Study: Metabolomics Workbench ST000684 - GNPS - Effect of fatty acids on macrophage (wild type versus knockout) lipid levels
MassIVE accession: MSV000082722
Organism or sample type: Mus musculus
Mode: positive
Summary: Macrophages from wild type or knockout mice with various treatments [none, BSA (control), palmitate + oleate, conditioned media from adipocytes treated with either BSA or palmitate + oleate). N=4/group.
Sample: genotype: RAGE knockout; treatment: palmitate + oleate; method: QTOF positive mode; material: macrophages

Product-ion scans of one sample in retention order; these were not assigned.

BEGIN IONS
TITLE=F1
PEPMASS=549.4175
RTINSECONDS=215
89.0597 5
133.0849 7
177.1125 3
204.9838 2
221.1401 4
243.1460 1
265.1620 2
309.1949 2
317.1006 5
341.3490 2
355.7824 2
377.1372 2
385.3747 1
406.2520 4
414.7573 4
415.2596 3
489.2489 15
532.3865 2
540.9067 29
541.4034 7
549.4160 100
END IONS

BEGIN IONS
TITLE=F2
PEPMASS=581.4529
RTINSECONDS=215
59.0612 7
59.0677 3
100.0796 1
301.1375 9
301.1540 3
302.1463 18
303.1437 12
386.3379 3
581.4489 100
END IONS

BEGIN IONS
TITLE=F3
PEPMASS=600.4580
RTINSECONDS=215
89.0642 1
95.0852 1
123.1158 1
133.0862 2
177.1125 2
210.1131 1
327.1693 2
327.1844 7
355.2086 4
357.1681 1
405.3427 1
411.3183 1
414.2849 2
415.2565 13
425.3296 14
439.3488 1
453.3562 22
540.3016 1
565.4240 2
582.4058 1
582.4372 1
583.4431 3
583.4673 1
600.4609 100
END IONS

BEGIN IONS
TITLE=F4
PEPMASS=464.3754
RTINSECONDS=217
74.0979 27
341.0179 6
382.3023 4
423.3234 100
429.0913 9
447.2880 14
464.3746 70
END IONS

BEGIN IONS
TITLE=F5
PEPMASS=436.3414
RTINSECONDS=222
113.1345 3
149.0226 41
167.0329 6
261.1474 2
279.1613 6
367.3304 2
377.1238 4
391.2836 48
401.3419 2
419.3741 8
436.3419 100
END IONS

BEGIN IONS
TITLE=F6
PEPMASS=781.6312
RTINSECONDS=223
381.2971 100
391.3127 15
413.2614 17
413.2792 8
598.5084 5
END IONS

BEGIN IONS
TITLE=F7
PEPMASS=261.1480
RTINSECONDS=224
98.9753 100
99.9775 21
140.0009 23
140.0107 7
141.0085 14
158.9991 15
159.0321 34
160.0103 15
160.0477 11
174.1157 8
174.1288 8
200.0650 4
201.0231 34
201.1125 4
226.1743 9
244.1883 18
END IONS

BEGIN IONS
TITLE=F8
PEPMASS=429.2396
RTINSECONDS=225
59.0622 6
83.0870 1
88.1141 2
121.1028 1
309.0487 1
362.3132 2
370.1217 2
376.3660 2
394.3876 5
411.3124 1
411.3529 5
412.3471 4
412.3755 3
429.2390 100
END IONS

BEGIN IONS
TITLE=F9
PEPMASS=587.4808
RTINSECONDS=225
59.0612 5
99.0437 5
123.1217 13
326.2993 11
392.3381 100
392.8408 22
439.3351 13
440.3271 5
440.3497 18
552.4041 12
587.4882 51
END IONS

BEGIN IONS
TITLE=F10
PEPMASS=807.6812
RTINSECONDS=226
184.0670 1
391.2820 1
407.3170 23
407.3488 24
413.2781 2
417.2895 2
417.3356 1
417.3644 2
455.4710 2
622.4821 2
641.7699 1
789.5332 3
807.6750 100
END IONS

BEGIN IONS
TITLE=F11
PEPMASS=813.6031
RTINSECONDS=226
413.2664 100
628.5465 10
813.6028 26
END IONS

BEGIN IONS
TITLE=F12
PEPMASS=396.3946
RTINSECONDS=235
59.0629 88
295.1962 10
336.1924 4
338.3397 7
364.3293 7
378.3270 6
379.1953 4
379.2843 5
379.3303 15
396.3954 100
END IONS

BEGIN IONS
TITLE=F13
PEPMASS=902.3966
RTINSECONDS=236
649.2106 4
689.2418 5
767.2885 12
807.3206 9
885.3659 100
886.3669 7
902.3928 11
END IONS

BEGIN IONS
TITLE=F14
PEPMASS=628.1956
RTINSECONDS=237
223.0553 7
223.0673 18
266.9948 16
281.0506 16
297.0770 11
340.9947 4
341.0201 16
341.1959 8
355.0678 63
355.2035 10
355.2141 4
369.2266 4
371.1010 100
425.3322 5
425.3555 8
429.0789 14
445.1137 13
445.1319 8
453.3571 27
481.3881 10
593.4626 11
611.1552 14
END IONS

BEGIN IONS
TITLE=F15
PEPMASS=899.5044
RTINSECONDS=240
639.4943 4
886.3667 16
889.3821 6
890.3945 11
891.3884 100
892.3915 60
893.4095 6
END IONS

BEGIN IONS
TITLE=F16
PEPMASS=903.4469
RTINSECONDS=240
650.2181 4
690.2490 5
767.2933 6
768.2954 14
808.3268 11
885.3712 30
886.3746 100
887.3755 37
888.3478 9
END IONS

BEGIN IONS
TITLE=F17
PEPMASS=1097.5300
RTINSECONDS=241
885.3725 100
886.3762 28
902.3953 28
902.8948 5
903.4038 6
END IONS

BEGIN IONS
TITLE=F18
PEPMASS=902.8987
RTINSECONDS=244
767.2908 8
768.2938 11
807.3228 6
808.3254 9
885.3675 65
886.3709 100
887.3696 6
902.8988 4
END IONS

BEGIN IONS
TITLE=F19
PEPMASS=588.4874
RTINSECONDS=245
59.0621 3
88.1119 1
149.0221 1
185.0793 2
198.1216 1
198.1545 2
201.1131 1
229.1404 2
313.2395 3
313.2674 2
315.1370 1
339.2851 1
343.1787 1
383.2549 1
383.3161 1
413.2680 1
425.3248 6
425.3753 2
427.3176 1
441.3063 1
441.3300 3
441.3463 1
451.3506 1
483.3694 2
493.3929 11
507.4309 1
530.4357 1
553.3665 2
553.3765 1
553.4001 2
553.4324 1
553.4672 1
571.3984 1
571.4238 1
571.4846 1
588.4851 100
END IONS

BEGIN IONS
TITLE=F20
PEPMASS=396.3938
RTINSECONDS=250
59.0632 100
118.1188 6
295.2043 5
378.3186 5
378.3692 8
379.3256 13
396.3932 91
END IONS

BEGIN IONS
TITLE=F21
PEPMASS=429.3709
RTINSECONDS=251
59.0625 55
88.1144 2
102.1299 3
295.1976 4
314.2775 3
366.3694 3
383.3417 10
388.3526 3
388.3825 3
394.2393 3
394.3750 3
411.3587 5
411.3871 3
412.2411 3
412.3377 8
412.3853 7
412.4071 3
429.3727 100
END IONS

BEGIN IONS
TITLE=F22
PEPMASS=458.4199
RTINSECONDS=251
88.1131 87
109.1011 4
123.1140 4
153.0127 4
373.3477 8
391.3383 4
391.3713 9
398.2965 33
405.3666 5
409.3480 7
423.3601 5
423.3799 16
440.3858 5
441.3254 12
441.3665 8
441.3849 9
441.4100 5
458.4196 100
END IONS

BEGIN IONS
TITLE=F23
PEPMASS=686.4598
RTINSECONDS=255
149.0227 35
167.0326 8
205.0851 9
279.1592 34
391.2834 100
408.3084 4
END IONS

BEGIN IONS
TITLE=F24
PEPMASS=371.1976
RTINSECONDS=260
59.0633 97
83.0488 4
88.1126 7
101.0589 11
101.0710 5
111.0441 22
129.0542 65
147.0638 20
241.1810 16
259.1915 34
268.9815 17
312.3234 10
326.3579 4
353.3130 7
354.2625 6
354.3434 22
354.3652 4
371.1997 100
END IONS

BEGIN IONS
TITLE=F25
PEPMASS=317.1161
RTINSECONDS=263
59.0623 5
79.0533 1
81.0714 1
88.1118 3
98.9750 7
128.9493 4
128.9598 1
136.9200 2
137.0927 1
151.0498 2
156.0658 2
185.1364 2
196.9343 2
210.9883 5
215.1442 1
245.0826 3
256.9612 16
256.9816 7
257.2536 2
257.9694 2
272.2205 1
282.2494 9
300.2386 1
300.2612 1
317.1161 100
END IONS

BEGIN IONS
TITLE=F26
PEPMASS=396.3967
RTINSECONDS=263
59.0626 85
118.0859 5
149.0212 4
338.3387 8
351.3413 6
354.2804 4
354.2997 10
368.3712 4
378.3552 6
379.3518 7
396.3933 100
END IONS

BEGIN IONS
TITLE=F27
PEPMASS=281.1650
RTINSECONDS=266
149.0224 54
150.0259 88
151.0278 100
206.0874 7
207.0911 19
281.1651 28
END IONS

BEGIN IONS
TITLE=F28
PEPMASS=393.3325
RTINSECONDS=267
71.0868 5
149.0228 100
150.0257 91
151.0278 55
167.0338 10
168.0362 13
169.0394 8
280.1628 9
281.1642 11
376.2585 26
END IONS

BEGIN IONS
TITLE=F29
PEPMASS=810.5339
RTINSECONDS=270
311.2582 96
385.2731 82
625.5198 5
775.4936 11
792.5872 4
793.5012 41
810.5417 100
END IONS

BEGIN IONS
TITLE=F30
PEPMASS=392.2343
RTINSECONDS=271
149.0232 100
150.0264 50
167.0335 13
168.0373 6
279.1599 4
280.1614 8
END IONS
